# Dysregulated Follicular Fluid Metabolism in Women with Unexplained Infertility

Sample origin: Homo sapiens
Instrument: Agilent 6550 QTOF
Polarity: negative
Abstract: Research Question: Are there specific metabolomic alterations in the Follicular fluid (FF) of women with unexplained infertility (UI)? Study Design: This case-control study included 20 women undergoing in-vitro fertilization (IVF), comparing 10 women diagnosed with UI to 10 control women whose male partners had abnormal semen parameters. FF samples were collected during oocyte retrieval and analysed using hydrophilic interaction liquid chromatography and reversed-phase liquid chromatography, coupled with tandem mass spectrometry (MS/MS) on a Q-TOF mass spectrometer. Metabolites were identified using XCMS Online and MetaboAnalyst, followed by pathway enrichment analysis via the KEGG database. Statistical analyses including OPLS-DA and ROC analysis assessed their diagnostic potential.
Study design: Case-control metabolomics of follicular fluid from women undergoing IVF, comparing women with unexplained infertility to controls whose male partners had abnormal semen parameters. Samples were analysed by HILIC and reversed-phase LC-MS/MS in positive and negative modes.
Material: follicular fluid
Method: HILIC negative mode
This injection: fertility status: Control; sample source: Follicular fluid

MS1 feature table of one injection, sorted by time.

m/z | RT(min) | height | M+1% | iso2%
963.0010 | 0.92 | 7.1e2 | - | -
354.1971 | 0.93 | 7.6e2 | - | -
286.7647 | 0.93 | 7.1e2 | - | -
721.0074 | 0.93 | 7.1e2 | - | -
622.9925 | 0.93 | 7.1e2 | - | -
154.9899 | 0.93 | 5.7e2 | - | -
628.9990 | 0.95 | 7.8e2 | - | -
791.0093 | 0.95 | 7.7e2 | - | -
672.9954 | 0.95 | 7.6e2 | - | -
422.9933 | 0.95 | 7.2e2 | - | -
466.9940 | 0.95 | 6.3e2 | - | -
204.9852 | 0.95 | 6.2e2 | - | -
635.0056 | 0.99 | 1.0e3 | - | -
735.0015 | 0.99 | 8.2e2 | - | -
727.0001 | 0.99 | 7.9e2 | - | -
747.0003 | 0.99 | 7.8e2 | - | -
653.0077 | 0.99 | 7.7e2 | - | -
779.0123 | 0.99 | 7.7e2 | - | -
759.0130 | 0.99 | 7.2e2 | - | -
601.0014 | 0.99 | 6.8e2 | - | -
578.9967 | 0.99 | 6.7e2 | - | -
710.9918 | 1.04 | 8.0e2 | - | -
616.9988 | 1.04 | 7.6e2 | - | -
625.0016 | 1.04 | 7.5e2 | - | -
632.9968 | 1.04 | 7.1e2 | - | -
712.9966 | 1.04 | 6.9e2 | - | -
486.9942 | 1.04 | 6.5e2 | - | -
905.0165 | 1.18 | 1.2e3 | - | -
967.0094 | 1.18 | 9.9e2 | - | -
811.0130 | 1.18 | 8.5e2 | - | -
789.0069 | 1.18 | 8.4e2 | - | -
729.0041 | 1.18 | 8.3e2 | - | -
742.9955 | 1.18 | 8.1e2 | - | -
652.9984 | 1.18 | 7.7e2 | - | -
860.4989 | 1.23 | 1.6e3 | - | -
879.0181 | 1.23 | 1.0e3 | - | -
977.0141 | 1.23 | 9.4e2 | - | -
987.0272 | 1.23 | 9.1e2 | - | -
897.0187 | 1.23 | 8.2e2 | - | -
782.5408 | 1.31 | 1.5e3 | - | -
754.5358 | 1.31 | 1.5e3 | - | -
797.0114 | 1.31 | 1.1e3 | - | -
675.0036 | 1.31 | 1.0e3 | - | -
979.0228 | 1.31 | 1.0e3 | - | -
765.0040 | 1.31 | 9.4e2 | - | -
919.0123 | 1.31 | 9.3e2 | - | -
955.0201 | 1.31 | 8.8e2 | - | -
683.0022 | 1.31 | 8.3e2 | - | -
669.0051 | 1.31 | 8.1e2 | - | -
894.4717 | 1.36 | 1.7e3 | - | -
892.4521 | 1.36 | 1.4e3 | - | -
896.4798 | 1.36 | 1.2e3 | - | -
981.0168 | 1.36 | 1.1e3 | - | -
867.4496 | 1.36 | 1.1e3 | - | -
945.0248 | 1.36 | 1.1e3 | - | -
910.4381 | 1.36 | 1.1e3 | - | -
975.0240 | 1.36 | 1.1e3 | - | -
983.0156 | 1.36 | 1.1e3 | - | -
863.0187 | 1.36 | 1.0e3 | - | -
699.0017 | 1.36 | 1.0e3 | - | -
939.0122 | 1.36 | 1.0e3 | - | -
853.0138 | 1.36 | 1.0e3 | - | -
242.9809 | 1.36 | 1.0e3 | - | -
995.0157 | 1.36 | 1.0e3 | - | -
967.0246 | 1.36 | 1.0e3 | - | -
827.0171 | 1.36 | 1.0e3 | - | -
785.0087 | 1.36 | 9.9e2 | - | -
841.0113 | 1.36 | 9.7e2 | - | -
893.0194 | 1.36 | 9.7e2 | - | -
913.0160 | 1.36 | 9.5e2 | - | -
805.0092 | 1.36 | 9.4e2 | - | -
985.0176 | 1.36 | 9.4e2 | - | -
703.0030 | 1.36 | 9.3e2 | - | -
909.0181 | 1.36 | 9.3e2 | - | -
895.0125 | 1.36 | 9.2e2 | - | -
973.0265 | 1.36 | 9.1e2 | - | -
949.0231 | 1.36 | 9.1e2 | - | -
865.0123 | 1.36 | 9.0e2 | - | -
837.0143 | 1.36 | 8.9e2 | - | -
943.0229 | 1.36 | 8.8e2 | - | -
659.0071 | 1.36 | 8.6e2 | - | -
931.0186 | 1.36 | 8.4e2 | - | -
901.0070 | 1.36 | 8.1e2 | - | -
661.0020 | 1.36 | 8.0e2 | - | -
860.6148 | 1.46 | 1.5e3 | - | -
920.4797 | 1.46 | 1.0e3 | - | -
771.0041 | 1.46 | 9.7e2 | - | -
749.0072 | 1.46 | 9.7e2 | - | -
885.0148 | 1.46 | 9.1e2 | - | -
953.0177 | 1.46 | 9.0e2 | - | -
216.9830 | 1.46 | 8.6e2 | - | -
705.0005 | 1.46 | 8.3e2 | - | -
665.0010 | 1.46 | 8.1e2 | - | -
899.0112 | 1.46 | 7.6e2 | - | -
744.2595 | 1.53 | 1.5e3 | - | -
715.0053 | 1.53 | 9.8e2 | - | -
763.0105 | 1.53 | 9.5e2 | - | -
670.9960 | 1.53 | 9.1e2 | - | -
783.0121 | 1.53 | 8.7e2 | - | -
969.0197 | 1.53 | 8.6e2 | - | -
835.0141 | 1.53 | 8.1e2 | - | -
269.2052 | 1.61 | 1.3e3 | - | -
638.9989 | 1.61 | 9.7e2 | - | -
487.1544 | 1.61 | 9.5e2 | - | -
904.5723 | 1.61 | 9.1e2 | - | -
605.0000 | 1.61 | 8.6e2 | - | -
621.0021 | 1.61 | 7.6e2 | - | -
291.0925 | 1.68 | 9.5e2 | - | -
747.0025 | 1.68 | 8.7e2 | - | -
714.5485 | 1.76 | 1.2e3 | - | -
529.2412 | 1.76 | 9.8e2 | - | -
388.1213 | 1.76 | 9.5e2 | - | -
648.9012 | 1.76 | 8.8e2 | - | -
803.6132 | 1.82 | 1.5e3 | - | -
267.1898 | 1.82 | 1.2e3 | - | -
788.5082 | 1.82 | 1.2e3 | - | -
908.5830 | 1.82 | 1.0e3 | - | -
171.0106 | 1.82 | 9.1e2 | - | -
471.1585 | 1.82 | 9.0e2 | - | -
409.3054 | 1.82 | 8.9e2 | - | -
839.4828 | 1.82 | 7.7e2 | - | -
861.6330 | 1.90 | 1.5e3 | - | -
903.5692 | 1.90 | 1.4e3 | - | -
809.5600 | 1.90 | 1.3e3 | - | -
136.8869 | 1.90 | 1.2e3 | - | -
359.0948 | 1.90 | 1.1e3 | - | -
371.0977 | 1.90 | 9.6e2 | - | -
485.2154 | 1.90 | 9.1e2 | - | -
345.2343 | 1.95 | 1.6e3 | - | -
877.5579 | 1.95 | 1.6e3 | - | -
600.5176 | 1.95 | 1.6e3 | - | -
165.0360 | 1.95 | 1.4e3 | - | -
497.2842 | 1.95 | 1.3e3 | - | -
441.0918 | 1.95 | 1.2e3 | - | -
288.0612 | 1.95 | 1.2e3 | - | -
707.4753 | 1.95 | 1.1e3 | - | -
673.5115 | 1.95 | 1.0e3 | - | -
396.2680 | 2.03 | 1.4e3 | - | -
111.0052 | 2.03 | 1.1e3 | - | -
863.6345 | 2.03 | 9.7e2 | - | -
411.3381 | 2.09 | 1.6e3 | - | -
537.4749 | 2.09 | 1.5e3 | - | -
912.6301 | 2.09 | 1.4e3 | - | -
910.6206 | 2.09 | 1.4e3 | - | -
535.4584 | 2.09 | 1.3e3 | - | -
700.5116 | 2.09 | 9.8e2 | - | -
739.0076 | 2.09 | 8.9e2 | - | -
906.5125 | 2.17 | 1.5e3 | - | -
867.5283 | 2.17 | 1.2e3 | - | -
860.4970 | 2.17 | 1.0e3 | - | -
643.0003 | 2.17 | 9.3e2 | - | -
532.9157 | 2.23 | 1.3e3 | - | -
727.5285 | 2.23 | 1.1e3 | - | -
448.3345 | 2.23 | 8.9e2 | - | -
777.5281 | 2.31 | 1.6e3 | - | -
716.5092 | 2.31 | 1.6e3 | 85 | -
719.5192 | 2.31 | 1.5e3 | - | -
881.0123 | 2.31 | 1.5e3 | 113 | -
707.0004 | 2.31 | 1.4e3 | - | -
889.0117 | 2.31 | 1.4e3 | - | -
755.0018 | 2.31 | 1.2e3 | - | -
709.0036 | 2.31 | 1.2e3 | - | -
811.0089 | 2.31 | 1.2e3 | - | -
769.0117 | 2.31 | 1.2e3 | - | -
671.0045 | 2.31 | 1.1e3 | - | -
692.9979 | 2.31 | 1.1e3 | - | -
831.0080 | 2.37 | 1.7e3 | - | -
925.0104 | 2.37 | 1.7e3 | - | -
859.0063 | 2.37 | 1.7e3 | - | -
917.0106 | 2.37 | 1.7e3 | - | -
753.0041 | 2.37 | 1.6e3 | - | -
943.0126 | 2.37 | 1.6e3 | - | -
855.0140 | 2.37 | 1.6e3 | - | -
857.0100 | 2.37 | 1.6e3 | - | -
887.0110 | 2.37 | 1.5e3 | - | -
905.0109 | 2.37 | 1.5e3 | - | -
803.0045 | 2.37 | 1.5e3 | - | -
885.0121 | 2.37 | 1.5e3 | - | -
745.0029 | 2.37 | 1.5e3 | - | -
787.0069 | 2.37 | 1.5e3 | - | -
827.0028 | 2.37 | 1.5e3 | - | -
799.0118 | 2.37 | 1.5e3 | - | -
833.0107 | 2.37 | 1.5e3 | - | -
801.0130 | 2.37 | 1.4e3 | - | -
807.0100 | 2.37 | 1.4e3 | - | -
737.0021 | 2.37 | 1.4e3 | - | -
829.0104 | 2.37 | 1.4e3 | - | -
751.0035 | 2.37 | 1.4e3 | - | -
763.0107 | 2.37 | 1.4e3 | - | -
767.0067 | 2.37 | 1.3e3 | - | -
783.0074 | 2.37 | 1.3e3 | - | -
718.5222 | 2.37 | 1.3e3 | - | -
779.0077 | 2.37 | 1.3e3 | - | -
813.0079 | 2.37 | 1.2e3 | - | -
749.0070 | 2.37 | 1.2e3 | - | -
733.0057 | 2.37 | 1.2e3 | - | -
713.0047 | 2.37 | 1.1e3 | - | -
657.0012 | 2.37 | 1.1e3 | - | -
705.0066 | 2.37 | 1.1e3 | - | -
721.0023 | 2.37 | 1.1e3 | - | -
690.9950 | 2.37 | 1.1e3 | - | -
683.0052 | 2.37 | 1.1e3 | - | -
514.2962 | 2.46 | 1.5e3 | - | -
839.0065 | 2.46 | 1.3e3 | - | -
804.9995 | 2.46 | 9.8e2 | - | -
911.0155 | 2.46 | 8.6e2 | - | -
604.2957 | 2.54 | 1.6e3 | - | -
152.0304 | 2.64 | 1.2e3 | - | -
552.2939 | 2.64 | 1.2e3 | - | -
632.2503 | 2.64 | 1.1e3 | - | -
215.0156 | 2.64 | 8.3e2 | - | -
607.0025 | 2.64 | 8.1e2 | - | -
636.2474 | 2.72 | 1.0e3 | - | -
653.2852 | 2.72 | 9.7e2 | - | -
590.3318 | 2.72 | 9.3e2 | - | -
917.0166 | 2.72 | 8.3e2 | - | -
957.0255 | 2.72 | 7.9e2 | - | -
494.3150 | 2.82 | 1.3e3 | - | -
569.4641 | 2.82 | 1.1e3 | - | -
242.9809 | 2.82 | 8.4e2 | - | -
394.2736 | 2.82 | 8.3e2 | - | -
989.0287 | 2.82 | 8.0e2 | - | -
606.2201 | 2.91 | 1.6e3 | - | -
443.2699 | 2.91 | 1.5e3 | - | -
257.0658 | 2.91 | 1.2e3 | - | -
494.3762 | 2.91 | 1.1e3 | - | -
584.4399 | 2.91 | 1.0e3 | - | -
935.0177 | 2.91 | 9.4e2 | - | -
598.2774 | 2.91 | 9.2e2 | - | -
793.0066 | 2.91 | 7.8e2 | - | -
478.2822 | 2.99 | 1.4e3 | - | -
648.2029 | 2.99 | 1.4e3 | - | -
592.2428 | 2.99 | 1.2e3 | - | -
108.8984 | 2.99 | 1.1e3 | - | -
598.4566 | 2.99 | 9.7e2 | - | -
795.0073 | 2.99 | 8.8e2 | - | -
627.5445 | 3.06 | 8.5e2 | - | -
757.0057 | 3.06 | 8.1e2 | - | -
630.9511 | 3.15 | 1.2e3 | - | -
110.0208 | 3.15 | 8.9e2 | - | -
659.0004 | 3.15 | 7.0e2 | - | -
621.0037 | 3.15 | 7.0e2 | - | -
646.2078 | 3.20 | 1.7e3 | - | -
516.2938 | 3.20 | 1.5e3 | - | -
466.3228 | 3.20 | 1.2e3 | - | -
427.2528 | 3.20 | 1.1e3 | - | -
256.2291 | 3.20 | 1.0e3 | - | -
433.3190 | 3.20 | 8.7e2 | - | -
545.3108 | 3.20 | 8.1e2 | - | -
905.0238 | 3.20 | 8.0e2 | - | -
835.5582 | 3.27 | 1.1e3 | - | -
656.9983 | 3.27 | 8.9e2 | - | -
703.0085 | 3.27 | 8.1e2 | - | -
933.0013 | 3.27 | 6.8e2 | - | -
648.9957 | 3.27 | 6.3e2 | - | -
427.3102 | 3.32 | 1.5e3 | - | -
329.2238 | 3.32 | 1.4e3 | - | -
137.0234 | 3.32 | 1.1e3 | - | -
200.0496 | 3.32 | 1.1e3 | - | -
837.5687 | 3.32 | 1.1e3 | - | -
546.4119 | 3.32 | 9.1e2 | - | -
474.3554 | 3.32 | 8.4e2 | - | -
957.0100 | 3.32 | 8.2e2 | - | -
677.0041 | 3.32 | 7.9e2 | - | -
331.2205 | 3.32 | 7.4e2 | - | -
717.0127 | 3.32 | 6.9e2 | - | -
600.5182 | 3.36 | 1.5e3 | - | -
388.1221 | 3.36 | 9.7e2 | - | -
769.0026 | 3.36 | 8.9e2 | - | -
483.2981 | 3.36 | 8.3e2 | - | -
626.9972 | 3.36 | 7.7e2 | - | -
546.9954 | 3.36 | 7.1e2 | - | -
572.4869 | 3.43 | 1.6e3 | - | -
452.2677 | 3.43 | 1.5e3 | - | -
153.0149 | 3.43 | 1.5e3 | - | -
346.0818 | 3.43 | 1.3e3 | - | -
353.1359 | 3.43 | 1.1e3 | - | -
317.0858 | 3.43 | 1.0e3 | - | -
490.3504 | 3.43 | 1.0e3 | - | -
961.0208 | 3.43 | 9.4e2 | - | -
971.0232 | 3.43 | 9.1e2 | - | -
781.0041 | 3.43 | 7.9e2 | - | -
267.1380 | 3.43 | 6.4e2 | - | -
125.8952 | 3.47 | 1.3e3 | - | -
466.3511 | 3.47 | 1.2e3 | - | -
167.0285 | 3.47 | 1.1e3 | - | -
533.3726 | 3.47 | 1.1e3 | - | -
675.0055 | 3.47 | 8.1e2 | - | -
695.0030 | 3.47 | 8.0e2 | - | -
435.3056 | 3.47 | 8.0e2 | - | -
869.0009 | 3.47 | 7.8e2 | - | -
653.0011 | 3.47 | 7.7e2 | - | -
647.0086 | 3.47 | 7.0e2 | - | -
123.8978 | 3.51 | 1.4e3 | - | -
283.0171 | 3.51 | 1.0e3 | - | -
136.8869 | 3.51 | 9.3e2 | - | -
419.3051 | 3.51 | 9.1e2 | - | -
421.1456 | 3.51 | 9.1e2 | - | -
689.0039 | 3.51 | 8.6e2 | - | -
995.0029 | 3.51 | 7.1e2 | - | -
723.0105 | 3.51 | 7.1e2 | - | -
115.9165 | 3.53 | 1.4e3 | - | -
329.0852 | 3.53 | 1.1e3 | - | -
170.8282 | 3.53 | 9.1e2 | - | -
189.0703 | 3.53 | 8.0e2 | - | -
739.0082 | 3.53 | 7.5e2 | - | -
340.1949 | 3.60 | 1.3e3 | - | -
116.9244 | 3.60 | 1.3e3 | - | -
423.0834 | 3.60 | 8.4e2 | - | -
707.0088 | 3.60 | 8.3e2 | - | -
216.9795 | 3.60 | 8.0e2 | - | -
425.2963 | 3.65 | 1.5e3 | - | -
601.5122 | 3.65 | 1.4e3 | - | -
437.3174 | 3.65 | 1.3e3 | - | -
136.8586 | 3.65 | 1.3e3 | - | -
487.1530 | 3.65 | 1.0e3 | - | -
369.1654 | 3.65 | 9.9e2 | - | -
757.0046 | 3.65 | 8.8e2 | - | -
193.0482 | 3.65 | 8.2e2 | - | -
679.0059 | 3.65 | 8.2e2 | - | -
177.0374 | 3.65 | 8.0e2 | - | -
627.5466 | 3.65 | 7.8e2 | - | -
276.0408 | 3.68 | 1.4e3 | - | -
335.9192 | 3.68 | 1.3e3 | - | -
337.9175 | 3.68 | 1.3e3 | - | -
359.0932 | 3.68 | 1.2e3 | - | -
184.8713 | 3.68 | 8.0e2 | - | -
316.0548 | 3.68 | 7.8e2 | - | -
681.0024 | 3.68 | 7.6e2 | - | -
727.0011 | 3.68 | 7.1e2 | - | -
622.9962 | 3.68 | 6.6e2 | - | -
584.9990 | 3.68 | 6.4e2 | - | -
166.8288 | 3.70 | 1.3e3 | - | -
250.0333 | 3.70 | 1.1e3 | - | -
464.3346 | 3.70 | 9.4e2 | - | -
153.8634 | 3.70 | 7.7e2 | - | -
459.1605 | 3.70 | 7.3e2 | - | -
198.8023 | 3.71 | 8.8e2 | - | -
667.0022 | 3.71 | 8.0e2 | - | -
630.9912 | 3.71 | 6.6e2 | - | -
508.9968 | 3.71 | 5.8e2 | - | -
291.0941 | 3.78 | 1.3e3 | - | -
309.1117 | 3.78 | 1.2e3 | - | -
573.2634 | 3.78 | 1.2e3 | - | -
645.2280 | 3.78 | 1.1e3 | - | -
796.5300 | 3.78 | 1.0e3 | - | -
163.8361 | 3.78 | 9.0e2 | - | -
395.2599 | 3.78 | 8.7e2 | - | -
441.0925 | 3.78 | 8.6e2 | - | -
668.9998 | 3.78 | 8.1e2 | - | -
604.9973 | 3.78 | 7.8e2 | - | -
299.9457 | 3.83 | 1.5e3 | - | -
580.9602 | 3.83 | 1.2e3 | - | -
803.0084 | 3.83 | 9.2e2 | - | -
618.9964 | 3.83 | 7.8e2 | - | -
161.8383 | 3.88 | 1.1e3 | - | -
294.1743 | 3.88 | 1.0e3 | - | -
357.0806 | 3.88 | 9.6e2 | - | -
371.0966 | 3.88 | 8.1e2 | - | -
418.1136 | 3.92 | 1.0e3 | - | -
439.3331 | 3.92 | 1.0e3 | - | -
259.8090 | 3.92 | 9.7e2 | - | -
288.0602 | 3.92 | 9.4e2 | - | -
789.0094 | 3.92 | 8.9e2 | - | -
693.0052 | 3.92 | 8.0e2 | - | -
389.1088 | 3.92 | 7.8e2 | - | -
177.0335 | 3.92 | 7.7e2 | - | -
794.5871 | 4.00 | 1.4e3 | - | -
511.3873 | 4.00 | 1.0e3 | - | -
694.9922 | 4.00 | 9.7e2 | - | -
149.9899 | 4.05 | 1.3e3 | - | -
337.1969 | 4.05 | 1.0e3 | - | -
805.0055 | 4.05 | 9.1e2 | - | -
859.0076 | 4.09 | 1.1e3 | - | -
788.9349 | 4.17 | 1.1e3 | - | -
841.0206 | 4.17 | 1.1e3 | - | -
903.5655 | 4.17 | 1.1e3 | - | -
855.0169 | 4.17 | 1.0e3 | - | -
116.9921 | 4.17 | 9.7e2 | - | -
879.5638 | 4.17 | 9.7e2 | - | -
611.0029 | 4.17 | 9.5e2 | - | -
678.9959 | 4.17 | 8.9e2 | - | -
623.0073 | 4.17 | 7.3e2 | - | -
383.1423 | 4.22 | 1.5e3 | - | -
907.5874 | 4.22 | 1.4e3 | - | -
989.0260 | 4.22 | 1.3e3 | - | -
933.0256 | 4.22 | 1.3e3 | - | -
799.6518 | 4.22 | 1.2e3 | - | -
799.0080 | 4.22 | 1.1e3 | - | -
970.0316 | 4.22 | 9.1e2 | - | -
613.0049 | 4.22 | 9.0e2 | - | -
964.0213 | 4.22 | 8.2e2 | - | -
936.0166 | 4.22 | 7.9e2 | - | -
807.5959 | 4.27 | 1.3e3 | - | -
662.9939 | 4.27 | 1.2e3 | - | -
837.0118 | 4.27 | 1.2e3 | - | -
785.0036 | 4.27 | 1.1e3 | - | -
727.0092 | 4.27 | 1.0e3 | - | -
683.0069 | 4.27 | 1.0e3 | - | -
578.9974 | 4.27 | 9.2e2 | - | -
